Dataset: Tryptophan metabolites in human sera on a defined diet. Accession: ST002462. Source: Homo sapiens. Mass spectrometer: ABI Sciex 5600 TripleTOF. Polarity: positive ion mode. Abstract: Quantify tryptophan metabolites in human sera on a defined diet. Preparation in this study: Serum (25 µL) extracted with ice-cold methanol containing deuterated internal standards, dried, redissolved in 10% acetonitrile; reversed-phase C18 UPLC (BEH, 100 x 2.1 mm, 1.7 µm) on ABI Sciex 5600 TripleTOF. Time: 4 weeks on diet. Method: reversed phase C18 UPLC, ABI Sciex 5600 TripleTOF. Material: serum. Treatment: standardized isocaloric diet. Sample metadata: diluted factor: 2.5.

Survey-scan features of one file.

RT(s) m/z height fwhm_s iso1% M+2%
62 55.057 1.0e3 11 - -
62 370.116 9.2e2 7 - -
67 229.179 2.6e3 16 19 -
67 241.181 9.2e2 11 23 -
69 54.011 6.3e3 9 - -
69 262.158 5.3e3 7 - -
69 130.097 4.2e3 11 - -
69 84.087 1.6e3 9 - -
69 158.132 1.3e3 9 - -
71 79.026 8.6e4 9 - -
71 64.001 1.1e4 7 - -
71 185.049 2.1e3 7 - -
71 142.038 1.7e3 7 - -
71 62.994 1.1e3 9 - -
74 136.088 4.7e3 7 - -
76 234.007 9.9e2 21 - -
76 206.009 9.0e2 12 - -
78 86.103 7.9e3 21 8 -
94 54.012 7.5e3 62 - -
94 130.061 1.7e3 9 - -
99 294.187 1.4e3 11 - -
99 276.175 1.1e3 11 18 -
106 86.066 2.6e3 9 6 -
106 153.080 8.5e2 18 - -
113 232.179 3.7e3 9 - -
124 192.085 1.5e3 9 20 -
124 209.114 1.4e3 9 - -
134 120.091 5.1e4 7 10 -
134 166.102 3.9e4 7 - -
136 103.062 3.1e3 9 - -
136 149.073 2.3e3 9 14 -
136 107.057 1.0e3 9 - -
145 247.155 8.0e2 11 - -
150 262.066 1.4e3 7 - -
159 352.353 1.6e3 14 17 18
159 89.946 1.0e3 30 - -
159 243.110 8.5e2 11 - -
161 328.177 2.0e3 7 - -
163 100.083 1.2e3 9 - -
173 262.114 4.8e3 7 - -
